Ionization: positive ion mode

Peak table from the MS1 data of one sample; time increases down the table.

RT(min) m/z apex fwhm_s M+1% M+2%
2.87 143.124 1.7e1 2 - -
2.88 128.950 3.2e1 4 - -
2.91 229.159 3.6e1 3 - -
2.91 360.221 3.3e1 4 - -
2.91 179.129 1.4e1 3 - -
2.93 135.103 4.5e1 4 - -
2.93 388.221 2.1e1 4 - -
2.94 111.022 1.9e1 8 - -
2.94 185.167 1.4e1 5 - -
2.95 213.162 1.8e1 6 - -
2.96 332.227 3.6e1 5 - -
3.01 158.965 6.0e1 16 - -
3.01 130.969 2.9e1 12 - -
3.02 276.161 1.7e1 4 - -
3.02 332.184 1.7e1 3 - -
3.03 298.103 6.2e1 3 - -
3.03 113.967 4.8e1 5 - -
3.04 217.076 3.5e1 3 - -
3.04 503.127 2.2e1 3 - -
3.04 131.076 1.6e1 2 - -
3.05 141.962 6.7e1 71 - -
3.09 102.091 1.9e1 4 - -
3.10 309.154 1.7e1 3 - -
3.10 111.018 1.5e1 11 - -
3.11 348.182 2.3e1 2 - -
3.12 265.160 3.9e1 3 - -
3.12 374.242 1.4e1 3 - -
3.13 361.216 1.9e1 2 - -
3.14 332.185 3.8e1 2 - -
3.15 128.955 3.4e1 17 - -
3.15 416.268 1.3e1 2 - -
3.18 155.006 2.0e1 3 - -
3.19 146.062 5.5e1 2 - -
3.19 303.157 3.1e1 3 - -
3.21 420.157 4.9e1 2 - -
3.22 389.251 1.9e1 4 - -
3.22 304.188 1.9e1 5 - -
3.23 787.191 1.7e1 4 - -
3.23 177.056 1.6e1 3 - -
3.24 599.168 4.8e1 2 - -
